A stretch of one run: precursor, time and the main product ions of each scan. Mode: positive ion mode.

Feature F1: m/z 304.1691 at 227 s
**TOP, >50%** 188.0735,72.0819
**HIGH, 15-50%** 304.1698,205.1003,146.0623
**MID, 4-15%** 287.1444,159.0939,144.0833,132.0828,118.0666,55.0554

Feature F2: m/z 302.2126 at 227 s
**TOP, >50%** 143.1201,72.0819
**HIGH, 15-50%** 171.1154,86.0977
**MID, 4-15%** 132.1041

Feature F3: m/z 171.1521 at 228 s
**TOP, >50%** 171.1516,89.0722,72.0455
**HIGH, 15-50%** 148.9792,130.9684,107.9521,89.9412,83.0867,55.0554
**MID, 4-15%** 125.0977,111.0820,111.0459,72.0819,71.9303

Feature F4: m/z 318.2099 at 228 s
**TOP, >50%** 72.0819
**HIGH, 15-50%** 219.1370,187.1107,159.1153,132.1040,86.0977,60.0455
**MID, 4-15%** 318.2068,300.1960,173.1312,55.0553

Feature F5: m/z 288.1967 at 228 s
**TOP, >50%** 129.1042,72.0819
**HIGH, 15-50%** 157.0996,132.1040,86.0978
**MID, 4-15%** 55.0553

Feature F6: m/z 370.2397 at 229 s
**TOP, >50%** 370.2386,110.0729
**HIGH, 15-50%** 324.2328,156.0792
**MID, 4-15%** 112.0886,95.0620,93.0462,83.0615

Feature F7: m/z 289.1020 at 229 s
**TOP, >50%** 289.1013
**HIGH, 15-50%** 129.1042,72.0819
**MID, 4-15%** 157.0996,132.1038,130.1077,86.0977
**LOW, <4%** 271.0893,243.0955,158.1025,87.1012,81.0711,73.0853,55.0553

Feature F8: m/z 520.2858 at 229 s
**TOP, >50%** 279.1381,70.0662
**HIGH, 15-50%** 129.0678,84.0457
**MID, 4-15%** 242.1535,224.1430,214.1582,197.1313,196.1470,152.1091,101.0726,86.0977,83.0616,69.0710

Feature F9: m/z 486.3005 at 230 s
**TOP, >50%** 215.1423,86.0978,70.0663
**HIGH, 15-50%** 302.1761,72.0819
**MID, 4-15%** 456.6945,379.1990,211.8988,185.0953,157.0993,141.0850,110.0729,84.0821,60.0456

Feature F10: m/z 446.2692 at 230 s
**TOP, >50%** 428.2556,228.1373,219.1370,200.1424,183.1155,182.1314,138.0937,132.1039,86.0977,84.0457,83.0616,72.0818,60.0455
**HIGH, 15-50%** 210.1268

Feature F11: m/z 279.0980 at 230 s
**TOP, >50%** 279.0973,149.0257
**HIGH, 15-50%** 219.0603,201.0495
**MID, 4-15%** 173.0543
**LOW, <4%** 124.0889,57.0708

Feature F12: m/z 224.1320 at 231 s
**TOP, >50%** 224.1314,93.0713
**HIGH, 15-50%** 165.0571,121.0665,91.0556,79.0554
**MID, 4-15%** 119.0508,113.9654,105.0464,95.0505,60.0819,58.0662
**LOW, <4%** 200.9758,155.9771

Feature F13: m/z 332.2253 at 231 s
**TOP, >50%** 201.1264,72.0819
**HIGH, 15-50%** 233.1529,173.1309,132.1040,128.1089,86.0976,74.0612
**MID, 4-15%** 314.2149,259.1938,203.1308,139.1137,81.0710,55.0553

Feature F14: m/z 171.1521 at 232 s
**TOP, >50%** 171.1518,89.0723,72.0455
**HIGH, 15-50%** 148.9794,130.9682,89.9411,83.0868,55.0553
**MID, 4-15%** 111.0822,111.0461,107.9520,107.0872,71.9305

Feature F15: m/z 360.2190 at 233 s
**TOP, >50%** 72.0819,70.0663
**HIGH, 15-50%** 229.1216,201.1266,102.0565,86.0977
**MID, 4-15%** 281.0835,245.1318,243.1375,217.1357,213.1265,197.1310,120.0827,84.0457

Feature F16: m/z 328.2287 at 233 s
**TOP, >50%** 70.0662
**HIGH, 15-50%** 328.2273,229.1581,169.1360
**MID, 4-15%** 215.1425,211.1473,197.1317,168.0680,116.0722,86.0980,72.0819

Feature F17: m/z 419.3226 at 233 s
**TOP, >50%** 149.0256,71.0867
**HIGH, 15-50%** 86.0978,85.1025,57.0709
**MID, 4-15%** 385.7151,348.9052,334.1742,268.8550,127.1501,118.9197,110.0728,72.0820,70.0663

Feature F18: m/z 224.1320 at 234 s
**TOP, >50%** 224.1315,93.0713
**HIGH, 15-50%** 165.0572,121.0667,91.0556,79.0554,58.0662
**MID, 4-15%** 119.0513,60.0819
**LOW, <4%** 159.9716,155.9777,113.9651,95.0506

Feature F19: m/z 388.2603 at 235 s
**TOP, >50%** 133.0881,89.0610
**HIGH, 15-50%** 371.2333,177.1149
**MID, 4-15%** 155.9518,120.0825,86.0977,73.9782,70.0662

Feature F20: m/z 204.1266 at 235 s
**TOP, >50%** 169.0884,109.0665
**HIGH, 15-50%** 123.0821,81.0710
**MID, 4-15%** 187.0991,171.1398,151.0776,143.8772,141.0930,111.0457,100.0650,99.0821,95.0869,79.0554

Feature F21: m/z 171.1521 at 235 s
**TOP, >50%** 171.1518,89.0722,72.0455
**HIGH, 15-50%** 148.9793,130.9683,89.9412,83.0868,55.0553
**MID, 4-15%** 153.0935,135.0809,125.0980,111.0822,111.0456,107.9521

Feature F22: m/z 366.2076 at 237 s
**TOP, >50%** 201.1270,173.1308,72.0819
**HIGH, 15-50%** 267.1370,166.0886,128.1090,120.0827,74.0612
**MID, 4-15%** 256.0034,255.2133,116.0719,111.0828,101.0724,56.0505

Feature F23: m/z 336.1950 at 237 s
**TOP, >50%** 143.1200,72.0819
**HIGH, 15-50%** 171.1155,166.0888,120.0827
**MID, 4-15%** 259.3188,251.1307,237.1271,123.0823,115.0770,111.0454,101.0612,95.0875,55.0553

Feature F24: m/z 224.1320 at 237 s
**TOP, >50%** 224.1314,93.0713
**HIGH, 15-50%** 165.0571,121.0666,91.0555,79.0555
**MID, 4-15%** 119.0509,60.0819,58.0662
**LOW, <4%** 113.9657,105.0460,95.0507,77.0396

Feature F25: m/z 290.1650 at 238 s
**TOP, >50%** 169.0885
**HIGH, 15-50%** 290.1640,273.1388,227.1314,185.1204,167.1096,139.1140,127.0773,123.0823,121.1032,111.0458,109.0664,101.0613,81.0710

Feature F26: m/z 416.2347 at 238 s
**TOP, >50%** 416.2341,202.1102
**HIGH, 15-50%** 145.0520,123.1189,99.0456,84.0821,81.0712
**MID, 4-15%** 223.1116,216.1261,159.0672,115.0408,102.0927,86.0975,70.0664

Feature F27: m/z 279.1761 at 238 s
**TOP, >50%** 86.0977
**HIGH, 15-50%** 219.0604,149.0256
**MID, 4-15%** 279.1735,204.0469,201.0495,120.0827,69.0711

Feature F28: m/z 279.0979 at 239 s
**TOP, >50%** 86.0977
**HIGH, 15-50%** 279.0973,149.0257
**MID, 4-15%** 219.0599,201.0496,166.0887,120.0826,69.0710

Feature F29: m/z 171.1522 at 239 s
**TOP, >50%** 171.1519,89.0723,72.0455
**HIGH, 15-50%** 148.9790,83.0866,55.0554
**MID, 4-15%** 153.0940,130.9685,111.0822,111.0457,107.9526,93.0714,89.9414,71.9304

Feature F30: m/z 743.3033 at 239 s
**TOP, >50%** 86.0977
**HIGH, 15-50%** 431.1833,157.0631,136.0780
**MID, 4-15%** 594.2487,481.1629,313.1263,251.1059,229.1219,203.0703,201.1261,175.0740,69.0711,60.0455

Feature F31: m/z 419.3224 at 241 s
**TOP, >50%** 149.0255,71.0866
**HIGH, 15-50%** 85.1024,57.0709
**MID, 4-15%** 159.0944,141.1038,130.0665,120.9015,86.0977,80.9857,72.0818,70.0662,52.0219

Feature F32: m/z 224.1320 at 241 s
**TOP, >50%** 224.1314,93.0713
**HIGH, 15-50%** 165.0571,121.0666,91.0557,79.0554
**MID, 4-15%** 155.9767,119.0506,105.0464,95.0506,60.0820,58.0662
**LOW, <4%** 141.9609,113.9655

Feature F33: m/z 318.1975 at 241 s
**TOP, >50%** 86.0977
**HIGH, 15-50%** 205.1004,188.0733,146.0622
**MID, 4-15%** 69.0710

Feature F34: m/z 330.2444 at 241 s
**TOP, >50%** 72.0819
**HIGH, 15-50%** 199.1472,171.1518
**MID, 4-15%** 86.0977,55.0552

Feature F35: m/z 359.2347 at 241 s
**TOP, >50%** 86.0977
**HIGH, 15-50%** 228.1375,200.1426
**MID, 4-15%** 359.2341,246.1476,229.1216,212.0947,183.1155,166.0883,155.1203,141.1043,113.1091,87.0567,69.0709

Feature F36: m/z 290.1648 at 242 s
**TOP, >50%** 169.0886
**HIGH, 15-50%** 290.1638,273.1370,227.1317,185.1201,139.1136,127.0776,123.0822,121.1030,111.0456,109.0665,101.0612,81.0712
**MID, 4-15%** 167.1092

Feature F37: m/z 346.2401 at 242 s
**TOP, >50%** 187.1470,86.0977
**HIGH, 15-50%** 215.1420,101.0725,74.0610
**MID, 4-15%** 143.1199,142.1250,84.0457,69.0711,58.0662,56.0506

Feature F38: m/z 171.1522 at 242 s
**TOP, >50%** 171.1517,89.0722,72.0455
**HIGH, 15-50%** 148.9796,130.9688,89.9412,83.0868,55.0553
**MID, 4-15%** 125.0977,111.0820,111.0458,107.9520,93.0710,69.0711

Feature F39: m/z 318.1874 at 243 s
**TOP, >50%** 86.0977
**HIGH, 15-50%** 318.1862,205.1003,188.0735,146.0624
**MID, 4-15%** 69.0710

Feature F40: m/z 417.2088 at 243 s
**TOP, >50%** 417.2081,253.1584,236.1315,123.0460,72.0819
**HIGH, 15-50%** 165.0572
**MID, 4-15%** 236.1554,235.1477,86.0977,70.0663

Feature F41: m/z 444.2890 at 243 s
**TOP, >50%** 200.1060,89.0723,86.0977
**HIGH, 15-50%** 313.1922,245.1891,183.0789,166.0519
**MID, 4-15%** 138.0571,132.1042,84.0457,72.0818,70.0663

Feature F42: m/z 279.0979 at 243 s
**TOP, >50%** 279.0972,149.0257
**HIGH, 15-50%** 219.0602,201.0496
**MID, 4-15%** 204.0467,173.0545,124.0887,115.0771,108.0461,97.0663,86.0978
**LOW, <4%** 219.0396,92.0508,57.0710

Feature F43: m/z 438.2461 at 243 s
**TOP, >50%** 147.0463
**HIGH, 15-50%** 438.2448,292.2064,204.1052,119.0511,72.0819
**MID, 4-15%** 275.1786,274.1956,203.1204,91.0556

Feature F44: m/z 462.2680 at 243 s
**TOP, >50%** 417.2078,236.1316,123.0459,72.0819
**HIGH, 15-50%** 253.1579,165.0572
**MID, 4-15%** 223.0609,86.0977

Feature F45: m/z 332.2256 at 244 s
**TOP, >50%** 173.1312,86.0977
**HIGH, 15-50%** 201.1264,60.0455
**MID, 4-15%** 259.1948,203.1310,132.1042,128.1089,87.0566,69.0710

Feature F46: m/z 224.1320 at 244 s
**TOP, >50%** 224.1315,93.0713
**HIGH, 15-50%** 165.0571,121.0667,91.0556,79.0554,58.0662
**MID, 4-15%** 119.0510,113.9654,95.0507,60.0819
**LOW, <4%** 200.9757,155.9772,105.0463

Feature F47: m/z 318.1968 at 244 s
**TOP, >50%** 86.0977
**HIGH, 15-50%** 205.1003,188.0734,146.0622
**MID, 4-15%** 118.0667,72.0820,69.0710

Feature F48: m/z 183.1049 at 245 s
**TOP, >50%** 123.0824,113.9655
**HIGH, 15-50%** 159.9722,141.9606,131.9764,97.9706,95.0870,72.9383,56.9433
**MID, 4-15%** 165.0945,137.0985,119.0873,109.1027,67.0555

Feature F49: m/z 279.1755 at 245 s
**TOP, >50%** 120.0827
**MID, 4-15%** 279.1743,149.0257,103.0558,86.0978

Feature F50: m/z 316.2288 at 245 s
**TOP, >50%** 86.0977
**HIGH, 15-50%** 185.1314,157.1360
**MID, 4-15%** 203.1430,132.1039,69.0709

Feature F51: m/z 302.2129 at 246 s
**TOP, >50%** 143.1201,86.0977
**HIGH, 15-50%** 171.1155,75.0565
**MID, 4-15%** 132.1040,69.0709

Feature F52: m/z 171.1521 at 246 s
**TOP, >50%** 171.1518,89.0722,72.0455
**HIGH, 15-50%** 148.9792,130.9685,111.0821,89.9411,83.0868,55.0553
**MID, 4-15%** 125.0980,107.9519,93.0713,86.0976,71.9305

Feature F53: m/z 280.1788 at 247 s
**TOP, >50%** 121.0861,120.0826,86.0977
**HIGH, 15-50%** 280.1773,87.1010
**MID, 4-15%** 220.0636,150.0289,149.0256,104.0589

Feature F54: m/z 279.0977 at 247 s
**TOP, >50%** 120.0826
**HIGH, 15-50%** 86.0977
**MID, 4-15%** 279.0972,149.0256,103.0558

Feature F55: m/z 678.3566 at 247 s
**TOP, >50%** 120.0826
**HIGH, 15-50%** 260.1652,242.1526,219.1162,191.1203,173.0951,129.0678,102.0565,86.0978,84.0457
**MID, 4-15%** 243.1374,201.0896,132.1043,83.0616

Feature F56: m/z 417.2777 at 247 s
**TOP, >50%** 86.0977
**HIGH, 15-50%** 268.1694,245.1897
**MID, 4-15%** 187.1473,173.0943,155.0838,100.0770,74.0609,72.0819,69.0711

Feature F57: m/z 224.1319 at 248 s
**TOP, >50%** 224.1315,93.0714
**HIGH, 15-50%** 165.0572,121.0667,91.0555,79.0554
**MID, 4-15%** 119.0511,113.9654,95.0506,60.0821,58.0663
**LOW, <4%** 200.9752,155.9774,105.0463

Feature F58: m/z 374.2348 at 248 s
**TOP, >50%** 86.0978
**HIGH, 15-50%** 243.1377,215.1422,132.1039,84.0458
**MID, 4-15%** 225.1265,197.1312,102.0564,69.0711

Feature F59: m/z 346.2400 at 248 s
**TOP, >50%** 215.1424,187.1470,86.0977
**HIGH, 15-50%** 101.0725,74.0611
**MID, 4-15%** 143.1200,142.1246,132.1040,58.0662,56.0506

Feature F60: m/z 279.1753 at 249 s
**TOP, >50%** 120.0826,86.0977
**HIGH, 15-50%** 219.0602,201.0496,149.0256
**MID, 4-15%** 279.1743,204.0468,166.0894,115.0772

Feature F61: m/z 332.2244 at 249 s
**TOP, >50%** 173.1311,86.0977
**HIGH, 15-50%** 201.1266,87.0567,60.0455
**MID, 4-15%** 259.1947,203.1299,132.1040,128.1091

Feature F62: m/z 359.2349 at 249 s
**TOP, >50%** 200.1424,86.0977
**HIGH, 15-50%** 228.1376,183.1156,155.1203
**MID, 4-15%** 141.1044,138.0932,110.0250,98.0248,87.0565

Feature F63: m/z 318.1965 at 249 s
**TOP, >50%** 205.1001,188.0730,86.0977
**HIGH, 15-50%** 301.1590,159.0941,146.0623,132.0827,130.0669
**MID, 4-15%** 214.1922,199.8628,186.9632,144.0831,126.0604,99.0457

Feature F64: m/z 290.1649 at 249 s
**TOP, >50%** 169.0884
**HIGH, 15-50%** 290.1650,273.1371,227.1308,185.1199,167.1090,139.1139,127.0774,123.0823,121.1031,111.0460,109.0668,101.0610,81.0713

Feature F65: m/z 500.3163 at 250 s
**TOP, >50%** 229.1582,70.0662
**HIGH, 15-50%** 86.0976
**MID, 4-15%** 316.1884,298.1819,185.1316,167.0841,157.1354,132.1040,72.0818

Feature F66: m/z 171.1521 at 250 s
**TOP, >50%** 171.1516,89.0722,72.0455
**HIGH, 15-50%** 148.9791,125.0979,111.0821,89.9412,83.0868,55.0554
**MID, 4-15%** 130.9685,107.9520,93.0712,86.0977,69.0710

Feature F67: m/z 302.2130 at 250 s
**TOP, >50%** 143.1201,86.0977
**HIGH, 15-50%** 171.1153
**MID, 4-15%** 132.1040

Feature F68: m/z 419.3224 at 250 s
**TOP, >50%** 149.0257,71.0867
**HIGH, 15-50%** 85.1024,57.0710
**MID, 4-15%** 380.9330,323.7238,286.1794,127.1503,116.8424,86.0978

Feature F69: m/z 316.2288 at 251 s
**TOP, >50%** 157.1360,86.0977
**HIGH, 15-50%** 185.1313
**MID, 4-15%** 132.1040

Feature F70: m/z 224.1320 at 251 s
**TOP, >50%** 224.1314,93.0713
**HIGH, 15-50%** 165.0570,121.0667,91.0557,79.0555
**MID, 4-15%** 200.9750,119.0509,95.0506,60.0819,58.0662
**LOW, <4%** 159.9719,113.9656,103.0556

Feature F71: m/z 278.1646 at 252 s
**TOP, >50%** 115.0772,97.0663
**HIGH, 15-50%** 125.0615,69.0709,57.0347
**MID, 4-15%** 243.1257,165.0935,143.0720,123.0822,109.0664,101.0613,81.0710,79.0555,55.0553

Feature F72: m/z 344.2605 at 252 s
**TOP, >50%** 185.1676,86.0977,72.0818
**HIGH, 15-50%** 213.1629
**MID, 4-15%** 245.1904,69.0709,55.0553

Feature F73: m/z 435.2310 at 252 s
**TOP, >50%** 214.1217,186.1265,116.0725,72.0819
**HIGH, 15-50%** 435.2300,329.1872,320.1654,292.1693,169.0999,141.1045,127.0887,107.0508,87.0566,70.0663

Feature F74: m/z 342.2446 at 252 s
**TOP, >50%** 70.0662
**HIGH, 15-50%** 342.2432,229.1590,211.1468,183.1519,86.0976
**MID, 4-15%** 307.0916,225.1147

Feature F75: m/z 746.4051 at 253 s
**TOP, >50%** 86.0977
**HIGH, 15-50%** 300.1597,187.0743,102.0565,72.0819
**MID, 4-15%** 528.2756,399.2289,229.1213,185.1676,159.0787,141.0679,132.1039,84.0457,69.0709

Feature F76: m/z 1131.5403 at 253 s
**TOP, >50%** 110.0730,70.0663
**HIGH, 15-50%** 331.1552,286.1339,235.1224,234.1382,217.1123,212.1062,167.0843,136.0779
**MID, 4-15%** 250.1219,159.0940,130.0672,83.0616

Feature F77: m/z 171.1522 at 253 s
**TOP, >50%** 171.1517,111.0822,89.0723,72.0455
**HIGH, 15-50%** 148.9791,130.9685,125.0980,107.0873,93.0712,89.9411,83.0868,69.0710,55.0553
**MID, 4-15%** 153.0933

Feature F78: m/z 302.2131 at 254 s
**TOP, >50%** 143.1200,86.0977
**HIGH, 15-50%** 171.1151,132.1038
**MID, 4-15%** 165.0777,161.0980,78.0561,58.9562

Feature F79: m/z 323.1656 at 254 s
**TOP, >50%** 182.0839,164.0731,136.0779
**HIGH, 15-50%** 124.0778
**MID, 4-15%** 96.0823

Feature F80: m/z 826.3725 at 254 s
**TOP, >50%** 86.0978
**HIGH, 15-50%** 201.1263,187.0740,72.0818
**MID, 4-15%** 792.1237,762.0151,728.3849,330.1692,312.1590,266.1535,159.0781,102.0565,92.0135,84.0456

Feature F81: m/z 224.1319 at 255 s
**TOP, >50%** 224.1314,93.0713
**HIGH, 15-50%** 165.0571,121.0667,91.0556,79.0554
**MID, 4-15%** 155.9770,119.0511,95.0505,60.0819,58.0662
**LOW, <4%** 141.9605,113.9653,105.0461

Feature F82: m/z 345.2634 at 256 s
**TOP, >50%** 86.0977
**HIGH, 15-50%** 214.1666,213.1630,186.1712,185.1676,87.1010,72.0819
**MID, 4-15%** 73.0851,69.0708

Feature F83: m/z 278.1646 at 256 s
**TOP, >50%** 115.0771,97.0663
**HIGH, 15-50%** 125.0617,69.0709
**MID, 4-15%** 215.1305,169.0882,165.0933,143.0723,123.0820,109.0666,101.0613,59.0504,57.0346,55.0553

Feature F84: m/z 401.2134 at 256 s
**TOP, >50%** 401.2133,236.1315,220.1367,123.0460,107.0508,72.0819
**HIGH, 15-50%** 253.1587,237.1633,165.0570
**MID, 4-15%** 149.0620,86.0978

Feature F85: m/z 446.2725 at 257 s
**TOP, >50%** 401.2129,72.0818
**HIGH, 15-50%** 253.1594,237.1639,236.1317,220.1362,165.0572,123.0460,107.0508
**MID, 4-15%** 401.2650,149.0622

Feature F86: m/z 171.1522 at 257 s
**TOP, >50%** 171.1518,125.0980,111.0822,89.0723,72.0455,55.0553
**HIGH, 15-50%** 148.9792,130.9681,107.0873,93.0713,83.0869,69.0709
**MID, 4-15%** 153.0930,89.9412

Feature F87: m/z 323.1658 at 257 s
**TOP, >50%** 182.0840,164.0733,136.0780
**HIGH, 15-50%** 124.0776
**MID, 4-15%** 217.9671,178.0776,113.0617,96.0817,79.0553

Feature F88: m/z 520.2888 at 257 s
**TOP, >50%** 86.0977
**HIGH, 15-50%** 320.1696,201.1264,173.1312
**MID, 4-15%** 314.2117,207.0831,150.0607,128.1089,104.0543,69.0709,60.0455

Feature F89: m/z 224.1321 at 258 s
**TOP, >50%** 224.1315,93.0713
**HIGH, 15-50%** 165.0573,121.0668,79.0554
**MID, 4-15%** 119.0512,95.0506,91.0557,60.0819,58.0662
**LOW, <4%** 200.9760,159.9719,113.9655,105.0462

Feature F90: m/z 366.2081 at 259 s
**TOP, >50%** 173.1311,86.0977
**HIGH, 15-50%** 201.1265,120.0826,87.0567,60.0455
**MID, 4-15%** 207.1161,166.0889,128.1091

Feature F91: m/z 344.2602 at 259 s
**TOP, >50%** 185.1678,86.0977,72.0819
**HIGH, 15-50%** 213.1632
**MID, 4-15%** 245.1879,132.1040,55.0553

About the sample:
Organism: Mus musculus
Acquired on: Q Exactive
Study: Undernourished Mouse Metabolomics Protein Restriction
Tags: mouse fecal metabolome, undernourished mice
